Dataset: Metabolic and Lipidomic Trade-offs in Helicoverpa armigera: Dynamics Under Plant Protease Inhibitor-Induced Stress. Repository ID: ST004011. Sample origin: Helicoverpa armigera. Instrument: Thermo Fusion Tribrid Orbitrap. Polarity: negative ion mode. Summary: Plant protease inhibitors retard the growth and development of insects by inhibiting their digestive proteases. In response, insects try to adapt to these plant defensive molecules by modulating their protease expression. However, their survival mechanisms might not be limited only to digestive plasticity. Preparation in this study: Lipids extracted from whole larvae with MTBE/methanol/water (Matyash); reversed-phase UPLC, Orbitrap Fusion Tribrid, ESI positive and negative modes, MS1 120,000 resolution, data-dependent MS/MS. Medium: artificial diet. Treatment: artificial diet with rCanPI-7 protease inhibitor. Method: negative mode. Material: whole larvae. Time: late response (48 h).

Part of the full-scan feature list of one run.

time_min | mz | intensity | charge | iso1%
6.91 | 691.4791 | 2.4e4 | 1 | 36
6.91 | 381.1612 | 2.4e4 | - | -
6.91 | 433.1125 | 2.3e4 | - | -
6.91 | 374.1320 | 2.1e4 | - | -
6.91 | 711.5059 | 2.1e4 | 1 | 54
6.91 | 423.1456 | 2.0e4 | - | -
6.91 | 442.1663 | 1.9e4 | - | -
6.91 | 683.4659 | 1.8e4 | - | -
6.91 | 481.3322 | 1.7e4 | - | -
6.91 | 430.1131 | 1.6e4 | - | -
6.91 | 427.1142 | 1.5e4 | - | -
6.91 | 763.2701 | 1.5e4 | - | -
6.91 | 707.4739 | 1.5e4 | - | -
6.91 | 431.1115 | 1.4e4 | - | -
6.91 | 420.2503 | 1.4e4 | - | -
6.91 | 681.4494 | 1.2e4 | 1 | 65
6.91 | 651.3881 | 1.1e4 | - | -
6.91 | 905.4735 | 9.7e3 | 1 | 69
6.94 | 943.4718 | 7.9e4 | 1 | 46
6.94 | 599.3953 | 5.4e4 | 1 | 49
6.94 | 371.1529 | 5.2e4 | - | -
6.94 | 615.3306 | 4.3e4 | 1 | 38
6.94 | 627.2950 | 3.5e4 | 1 | 32
6.94 | 353.1637 | 3.0e4 | - | -
6.94 | 1079.4464 | 2.7e4 | 1 | 47
6.94 | 695.2823 | 2.3e4 | 1 | 34
6.94 | 1147.4336 | 2.2e4 | 1 | 47
6.94 | 769.5010 | 1.9e4 | - | -
6.94 | 384.1609 | 1.5e4 | - | -
6.94 | 837.4867 | 1.2e4 | 1 | 79
6.94 | 663.1574 | 1.0e4 | - | -
6.97 | 1011.4592 | 4.2e4 | 1 | 48
6.97 | 353.2696 | 2.7e4 | 1 | 24
6.97 | 642.3497 | 2.2e4 | 1 | 38
6.97 | 301.2383 | 1.8e4 | - | -
6.97 | 439.3195 | 1.0e4 | - | -
6.97 | 447.3327 | 9.7e3 | - | -
7.00 | 459.3481 | 2.1e4 | - | -
7.03 | 508.3407 | 2.4e4 | - | -
7.03 | 739.3368 | 1.3e4 | - | -
7.03 | 418.3408 | 1.2e4 | - | -
7.06 | 383.3165 | 1.6e4 | - | -
7.09 | 636.4065 | 4.0e4 | 1 | 43
7.09 | 875.5308 | 3.6e4 | 1 | 69
7.09 | 620.4116 | 1.2e4 | - | -
7.12 | 873.5158 | 3.0e4 | 1 | 54
7.12 | 417.3373 | 2.9e4 | - | -
7.12 | 649.4799 | 1.8e4 | - | -
7.12 | 619.4580 | 1.7e4 | 1 | 52
7.12 | 533.2345 | 1.7e4 | - | -
7.12 | 895.5134 | 1.4e4 | 1 | 66
7.15 | 662.4221 | 9.6e4 | 1 | 54
7.15 | 426.1714 | 6.6e4 | 1 | 25
7.15 | 327.2539 | 5.6e4 | 1 | 22
7.15 | 361.1631 | 4.9e4 | 1 | 23
7.15 | 651.3753 | 4.8e4 | 1 | 40
7.15 | 646.4272 | 4.6e4 | 1 | 42
7.15 | 536.3722 | 3.6e4 | 1 | 24
7.15 | 265.1479 | 3.5e4 | - | -
7.15 | 859.5354 | 3.2e4 | 1 | 64
7.15 | 400.1477 | 3.1e4 | - | -
7.15 | 459.1284 | 2.8e4 | - | -
7.15 | 905.5421 | 2.7e4 | 1 | 57
7.15 | 468.1820 | 2.4e4 | - | -
7.15 | 236.1053 | 2.3e4 | - | -
7.15 | 349.2358 | 2.3e4 | - | -
7.15 | 407.1768 | 2.2e4 | - | -
7.15 | 339.2002 | 1.8e4 | - | -
7.15 | 456.1289 | 1.7e4 | - | -
7.15 | 458.1296 | 1.7e4 | - | -
7.15 | 329.1524 | 1.4e4 | - | -
7.15 | 735.5053 | 1.4e4 | 1 | 36
7.15 | 527.3380 | 1.3e4 | 1 | 49
7.15 | 402.1448 | 1.3e4 | - | -
7.15 | 461.1306 | 1.2e4 | - | -
7.15 | 455.1284 | 1.2e4 | - | -
7.15 | 641.3463 | 1.1e4 | - | -
7.15 | 523.0892 | 1.0e4 | - | -
7.15 | 536.1697 | 9.8e3 | - | -
7.15 | 945.5737 | 9.5e3 | - | -
7.15 | 729.3856 | 9.5e3 | - | -
7.15 | 689.1733 | 9.4e3 | - | -
7.18 | 860.5658 | 8.5e4 | 1 | 47
7.18 | 377.2727 | 3.5e4 | 1 | 19
7.18 | 563.5045 | 3.3e4 | - | -
7.18 | 505.3357 | 2.7e4 | 1 | 33
7.18 | 453.1299 | 1.8e4 | - | -
7.18 | 695.5229 | 1.8e4 | 1 | 36
7.18 | 449.1614 | 1.5e4 | - | -
7.18 | 410.1766 | 1.3e4 | - | -
7.18 | 553.1984 | 1.0e4 | - | -
7.18 | 318.9470 | 9.6e3 | - | -
7.21 | 993.5944 | 9.3e4 | 1 | 58
7.21 | 395.2437 | 4.3e4 | 1 | 23
7.21 | 983.5658 | 4.1e4 | 1 | 58
7.21 | 379.1793 | 3.0e4 | - | -
7.21 | 433.3691 | 1.7e4 | - | -
7.21 | 432.3609 | 1.6e4 | - | -
7.21 | 1010.5851 | 1.4e4 | - | -
7.21 | 461.3637 | 1.0e4 | - | -
7.21 | 479.3737 | 1.0e4 | - | -
7.24 | 397.1686 | 4.4e4 | 1 | 18
7.24 | 819.2573 | 3.7e4 | 1 | 49
7.24 | 525.3350 | 2.9e4 | - | -
7.24 | 673.2537 | 1.7e4 | - | -
7.24 | 469.3451 | 1.4e4 | - | -
7.24 | 693.3469 | 1.1e4 | - | -
7.24 | 571.3308 | 9.7e3 | - | -
7.27 | 683.2825 | 9.3e4 | 1 | 36
7.27 | 751.2698 | 6.1e4 | 1 | 36
7.27 | 675.4955 | 3.7e4 | 1 | 45
7.27 | 463.3430 | 3.0e4 | 1 | 28
7.27 | 837.6285 | 2.8e4 | 1 | 47
7.27 | 887.2445 | 2.5e4 | 1 | 45
7.27 | 537.2788 | 2.4e4 | - | -
7.27 | 605.2662 | 1.6e4 | - | -
7.27 | 456.2186 | 1.4e4 | - | -
7.27 | 440.2235 | 9.9e3 | - | -
7.27 | 564.2975 | 9.7e3 | - | -
7.27 | 741.2412 | 9.7e3 | - | -
7.30 | 840.5398 | 3.0e4 | 1 | 46
7.30 | 746.4984 | 2.4e4 | - | -
7.30 | 752.4874 | 2.1e4 | 1 | 48
7.30 | 474.2856 | 1.1e4 | - | -
7.30 | 479.3361 | 1.1e4 | - | -
7.30 | 479.3400 | 1.1e4 | - | -
7.33 | 457.2263 | 7.2e4 | 1 | 25
7.33 | 723.5949 | 1.4e4 | 1 | 51
7.33 | 955.2317 | 1.3e4 | - | -
7.33 | 838.5238 | 1.1e4 | 1 | 39
7.35 | 261.1344 | 1.7e4 | - | -
7.38 | 651.4961 | 1.9e4 | 1 | 38
7.38 | 763.2698 | 1.3e4 | - | -
7.41 | 559.3073 | 6.5e4 | 1 | 31
7.41 | 627.2949 | 2.8e4 | 1 | 34
7.41 | 695.2823 | 2.0e4 | - | -
7.41 | 850.5453 | 1.8e4 | 1 | 57
7.41 | 762.4926 | 1.5e4 | 1 | 47
7.41 | 831.2576 | 1.3e4 | - | -
7.41 | 747.5014 | 1.2e4 | - | -
7.44 | 897.4899 | 2.3e4 | 1 | 54
7.44 | 825.1077 | 1.8e4 | 1 | 40
7.44 | 341.2695 | 1.6e4 | - | -
7.47 | 792.8599 | 2.4e4 | - | -
7.47 | 835.5541 | 1.2e4 | - | -
7.47 | 341.2332 | 1.0e4 | - | -
7.47 | 973.4603 | 9.9e3 | - | -
7.50 | 876.5607 | 5.8e4 | 1 | 52
7.50 | 769.4991 | 3.2e4 | - | -
7.50 | 837.4860 | 1.9e4 | - | -
7.50 | 718.8558 | 1.8e4 | - | -
7.50 | 905.4734 | 1.5e4 | - | -
7.50 | 928.5527 | 1.3e4 | - | -
7.50 | 944.5476 | 9.8e3 | 1 | 73
7.53 | 788.5086 | 3.5e4 | 1 | 44
7.56 | 834.5507 | 2.1e4 | - | -
7.56 | 421.3110 | 1.3e4 | - | -
7.56 | 752.5144 | 1.3e4 | 1 | 54
7.59 | 673.4536 | 1.9e4 | - | -
7.59 | 782.8312 | 1.7e4 | - | -
7.59 | 786.8432 | 1.1e4 | - | -
7.59 | 860.8476 | 1.1e4 | - | -
7.62 | 571.4369 | 6.2e4 | 1 | 41
7.62 | 481.3356 | 5.6e4 | 1 | 36
7.62 | 721.5375 | 3.6e4 | 1 | 49
7.62 | 697.5385 | 2.0e4 | - | -
7.62 | 313.2748 | 1.1e4 | - | -
7.62 | 967.5705 | 1.0e4 | - | -
7.65 | 773.5175 | 2.8e4 | - | -
7.65 | 977.5994 | 2.5e4 | 1 | 72
7.65 | 832.5349 | 1.6e4 | 1 | 43
7.65 | 931.5939 | 1.5e4 | - | -
7.68 | 946.4914 | 9.2e4 | - | -
7.68 | 723.5539 | 4.0e4 | 1 | 43
7.68 | 560.3329 | 1.2e4 | - | -
7.71 | 737.5217 | 9.1e4 | 1 | 51
7.71 | 493.3076 | 2.4e4 | - | -
7.74 | 551.2946 | 1.0e5 | 1 | 30
7.74 | 833.2735 | 8.5e4 | - | -
7.74 | 901.2608 | 6.2e4 | 1 | 45
7.74 | 619.2823 | 5.6e4 | 1 | 34
7.74 | 493.3581 | 5.2e4 | - | -
7.74 | 595.2929 | 3.0e4 | 1 | 34
7.74 | 699.4701 | 2.4e4 | 1 | 46
7.74 | 691.2820 | 2.4e4 | 1 | 44
7.74 | 577.2972 | 2.1e4 | 1 | 30
7.74 | 623.2945 | 1.9e4 | 1 | 38
7.74 | 827.2571 | 1.8e4 | - | -
7.74 | 759.2691 | 1.8e4 | - | -
7.74 | 645.2850 | 1.6e4 | - | -
7.74 | 781.2603 | 1.5e4 | - | -
7.74 | 713.2728 | 1.5e4 | 1 | 33
7.74 | 895.2442 | 1.4e4 | 1 | 40
7.74 | 493.3009 | 1.2e4 | - | -
7.74 | 805.5090 | 1.1e4 | - | -
7.74 | 825.2416 | 1.0e4 | - | -
7.74 | 849.2478 | 9.4e3 | - | -
7.77 | 581.3851 | 9.4e4 | 1 | 43
7.77 | 987.6795 | 8.4e4 | 1 | 57
7.77 | 1009.6614 | 8.3e4 | 1 | 68
7.77 | 687.2698 | 5.8e4 | 1 | 30
7.77 | 578.3135 | 5.1e4 | 1 | 37
7.77 | 553.3208 | 4.1e4 | 1 | 34
7.77 | 1077.6486 | 4.0e4 | 1 | 64
7.77 | 862.5825 | 3.6e4 | 1 | 52
7.77 | 527.2818 | 3.0e4 | - | -
7.77 | 1145.6362 | 2.8e4 | 1 | 72
7.77 | 494.3166 | 2.5e4 | - | -
7.77 | 397.3323 | 1.8e4 | - | -
7.77 | 527.3243 | 1.4e4 | - | -
7.77 | 739.5039 | 1.1e4 | - | -
7.77 | 1135.6077 | 1.0e4 | 1 | 53
7.80 | 597.3803 | 3.6e4 | 1 | 42
7.80 | 891.2320 | 1.8e4 | - | -
7.80 | 646.3017 | 1.5e4 | - | -
7.80 | 756.2610 | 1.4e4 | - | -
7.80 | 757.2534 | 1.1e4 | - | -
7.80 | 1197.8690 | 9.7e3 | 1 | 71
7.83 | 834.2769 | 3.2e4 | - | -
7.83 | 926.5389 | 2.7e4 | 1 | 55
7.83 | 493.3092 | 2.3e4 | - | -
7.83 | 929.5795 | 1.8e4 | 1 | 60
7.83 | 994.5259 | 1.5e4 | 1 | 56
7.83 | 631.3063 | 1.2e4 | - | -
7.86 | 770.4987 | 7.5e4 | 1 | 34
7.86 | 507.3512 | 1.4e4 | - | -
7.86 | 495.3626 | 1.3e4 | - | -
7.86 | 443.3174 | 1.0e4 | - | -
7.89 | 1062.5142 | 1.2e4 | 1 | 50
7.92 | 494.3557 | 2.2e4 | - | -
7.92 | 978.5310 | 2.0e4 | 1 | 68
7.92 | 824.2483 | 1.2e4 | - | -
7.95 | 967.5712 | 9.0e4 | 1 | 58
7.95 | 701.4279 | 6.1e4 | 1 | 39
7.95 | 752.4877 | 5.7e4 | 1 | 44
7.95 | 1091.5773 | 4.5e4 | 1 | 79
7.95 | 826.4671 | 4.0e4 | 1 | 51
7.95 | 994.5899 | 2.0e4 | 1 | 61
7.95 | 836.5664 | 1.9e4 | 1 | 54
7.98 | 754.5038 | 9.7e4 | 1 | 42
7.98 | 589.3896 | 4.0e4 | 1 | 30
7.98 | 579.3604 | 2.1e4 | 1 | 39
7.98 | 908.5274 | 2.1e4 | 1 | 50
7.98 | 1046.5182 | 1.3e4 | 1 | 54
7.98 | 748.5140 | 1.2e4 | - | -
7.98 | 1059.5070 | 1.2e4 | - | -
7.98 | 1045.5871 | 1.1e4 | - | -
7.98 | 822.4914 | 1.0e4 | - | -
8.01 | 910.5435 | 3.6e4 | 1 | 50
8.01 | 719.5110 | 3.4e4 | 1 | 43
8.01 | 587.4321 | 1.8e4 | - | -
8.01 | 703.3674 | 1.7e4 | 1 | 46
8.01 | 744.4826 | 1.5e4 | - | -
8.01 | 959.2194 | 1.3e4 | 1 | 33
8.01 | 1027.2066 | 1.0e4 | - | -
8.01 | 893.2300 | 9.3e3 | - | -
8.04 | 755.2573 | 3.0e4 | - | -
8.04 | 615.4051 | 2.3e4 | - | -
8.04 | 1105.2230 | 1.6e4 | - | -
8.04 | 605.3761 | 1.5e4 | 1 | 57
8.04 | 539.4320 | 1.2e4 | - | -
8.07 | 771.5163 | 4.9e4 | - | -
8.07 | 969.2481 | 3.5e4 | 1 | 40
8.07 | 595.4957 | 2.9e4 | 1 | 36
8.07 | 839.5026 | 2.9e4 | - | -
8.07 | 631.4696 | 2.7e4 | 1 | 49
8.07 | 823.2447 | 2.6e4 | - | -
8.07 | 494.3593 | 1.7e4 | - | -
8.07 | 726.4726 | 9.4e3 | - | -
8.10 | 1037.2354 | 2.2e4 | 1 | 46
8.10 | 563.3406 | 2.2e4 | 1 | 36
8.10 | 976.5145 | 1.2e4 | - | -
8.13 | 437.3061 | 3.6e4 | 1 | 32
8.19 | 760.5191 | 1.7e4 | 1 | 49
8.19 | 657.4853 | 1.4e4 | - | -
8.19 | 542.2347 | 1.1e4 | - | -
8.19 | 532.2065 | 9.3e3 | - | -
8.21 | 575.4589 | 3.9e4 | - | -
8.21 | 611.4899 | 1.2e4 | - | -
8.21 | 355.2854 | 1.2e4 | - | -
8.21 | 498.9151 | 1.1e4 | - | -
8.21 | 689.4874 | 1.0e4 | - | -
8.24 | 566.4511 | 1.5e4 | - | -
8.24 | 985.6044 | 1.2e4 | - | -
8.24 | 383.3530 | 1.1e4 | - | -
8.24 | 682.5262 | 1.0e4 | - | -
8.24 | 931.4003 | 1.0e4 | - | -
8.27 | 709.4898 | 2.1e4 | - | -
8.27 | 795.4257 | 1.9e4 | 1 | 45
8.27 | 519.4058 | 1.6e4 | - | -
8.27 | 863.4129 | 1.4e4 | 1 | 43
8.27 | 436.8770 | 1.3e4 | - | -
8.27 | 640.8398 | 1.0e4 | - | -
8.30 | 659.4508 | 5.9e4 | 1 | 39
8.30 | 727.4382 | 2.9e4 | 1 | 43
8.30 | 580.8656 | 2.7e4 | - | -
8.30 | 593.4689 | 2.4e4 | - | -
8.30 | 745.4992 | 2.1e4 | - | -
8.30 | 683.5007 | 2.0e4 | 1 | 55
8.30 | 619.4218 | 1.8e4 | - | -
8.30 | 401.9254 | 1.8e4 | - | -
8.30 | 987.6201 | 1.7e4 | 1 | 55
8.30 | 1033.6256 | 1.7e4 | 1 | 68
8.30 | 643.3620 | 1.3e4 | - | -
8.30 | 799.3971 | 1.2e4 | - | -
8.30 | 813.4866 | 1.1e4 | - | -
8.30 | 622.7930 | 9.7e3 | - | -
8.30 | 265.9507 | 9.5e3 | - | -
8.33 | 653.3911 | 4.2e4 | 1 | 42
8.33 | 595.4345 | 4.0e4 | 1 | 40
8.33 | 1149.4498 | 3.7e4 | 1 | 57
8.33 | 782.8315 | 2.2e4 | - | -
8.33 | 663.4222 | 2.2e4 | 1 | 48
8.33 | 731.4096 | 1.6e4 | 1 | 47
8.33 | 1003.4468 | 1.3e4 | 1 | 67
8.36 | 327.2904 | 1.0e5 | 1 | 23
8.36 | 514.8933 | 5.4e4 | - | -
8.36 | 1014.4787 | 5.0e4 | - | -
8.36 | 907.4901 | 2.0e4 | 1 | 53
8.36 | 1071.4340 | 1.4e4 | - | -
8.36 | 572.8524 | 1.4e4 | - | -
8.36 | 1139.4219 | 1.1e4 | 1 | 58
8.36 | 725.8763 | 9.3e3 | - | -
8.39 | 582.8810 | 4.1e4 | - | -
8.39 | 947.4957 | 3.0e4 | - | -
8.39 | 650.8685 | 2.6e4 | - | -
8.39 | 781.5086 | 1.7e4 | - | -
8.39 | 860.8473 | 1.7e4 | - | -
8.39 | 975.4772 | 1.6e4 | 1 | 55
8.39 | 504.8642 | 1.5e4 | - | -
8.39 | 704.8150 | 1.3e4 | - | -
8.39 | 850.8185 | 1.2e4 | - | -
8.39 | 594.8428 | 1.2e4 | - | -
8.39 | 786.8434 | 1.1e4 | - | -
8.39 | 708.8270 | 1.1e4 | - | -
8.42 | 604.8719 | 3.0e4 | - | -
8.42 | 285.2071 | 1.7e4 | - | -
8.42 | 362.9412 | 1.5e4 | - | -
8.42 | 430.9277 | 9.3e3 | - | -
8.45 | 1013.4752 | 9.4e4 | - | -
8.45 | 374.9065 | 8.0e4 | - | -
8.45 | 306.9191 | 7.7e4 | - | -
8.45 | 1081.4626 | 5.9e4 | 1 | 48
8.45 | 238.9316 | 4.1e4 | - | -
8.45 | 536.8844 | 3.3e4 | - | -
8.45 | 376.9036 | 2.6e4 | - | -
8.45 | 308.9162 | 2.3e4 | - | -
8.45 | 418.8305 | 1.8e4 | - | -
8.45 | 807.4726 | 1.6e4 | 1 | 51
8.45 | 377.3061 | 1.3e4 | - | -
8.45 | 507.8759 | 1.1e4 | - | -
8.45 | 390.9013 | 1.0e4 | - | -
8.48 | 627.4399 | 4.4e4 | 1 | 41
8.48 | 428.1871 | 2.9e4 | - | -
8.48 | 789.5151 | 2.2e4 | - | -
8.48 | 350.8430 | 1.9e4 | - | -
8.48 | 332.9219 | 1.5e4 | - | -
8.48 | 240.9287 | 1.4e4 | - | -
8.48 | 1165.6833 | 1.3e4 | - | -
8.48 | 751.4460 | 1.1e4 | - | -
8.48 | 699.4604 | 9.9e3 | - | -
8.48 | 388.1178 | 9.8e3 | - | -
8.51 | 399.1843 | 5.7e4 | 1 | 21
8.51 | 807.5246 | 5.1e4 | 1 | 34
8.51 | 746.4985 | 4.9e4 | 1 | 30
8.51 | 666.4535 | 3.8e4 | 1 | 44
8.51 | 473.2827 | 2.6e4 | - | -
8.51 | 381.1952 | 2.0e4 | - | -
8.51 | 461.1443 | 1.9e4 | - | -
8.51 | 790.5219 | 1.9e4 | - | -
8.51 | 609.4740 | 1.8e4 | 1 | 42
8.51 | 329.2697 | 1.8e4 | - | -
8.51 | 470.1977 | 1.8e4 | - | -
8.51 | 377.0856 | 1.7e4 | - | -
8.51 | 603.4399 | 1.6e4 | - | -
8.51 | 459.1433 | 1.6e4 | - | -
8.51 | 1019.4644 | 1.5e4 | - | -
8.51 | 409.1927 | 1.5e4 | - | -
8.51 | 684.4698 | 1.5e4 | - | -
8.51 | 630.4591 | 1.4e4 | - | -
8.51 | 487.2267 | 1.0e4 | - | -
8.51 | 455.1457 | 9.6e3 | - | -
8.51 | 553.4475 | 9.4e3 | - | -
8.54 | 747.5158 | 6.1e4 | 1 | 54
8.54 | 712.5010 | 5.8e4 | 1 | 44
8.54 | 815.5028 | 4.1e4 | 1 | 53
8.54 | 468.8967 | 3.7e4 | - | -
8.54 | 883.4899 | 2.8e4 | 1 | 44
8.54 | 697.5168 | 2.7e4 | - | -
8.54 | 400.9093 | 2.4e4 | - | -
8.54 | 645.4855 | 2.2e4 | 1 | 45
8.54 | 564.4041 | 2.2e4 | 1 | 34
8.54 | 1015.4836 | 2.1e4 | 1 | 35
8.54 | 629.4561 | 2.0e4 | - | -
8.54 | 875.5105 | 1.8e4 | 1 | 51
8.54 | 840.5057 | 1.6e4 | - | -
8.54 | 951.4778 | 1.5e4 | - | -
8.54 | 948.5054 | 1.3e4 | - | -
8.54 | 943.4994 | 1.2e4 | - | -
8.54 | 902.5376 | 1.1e4 | - | -
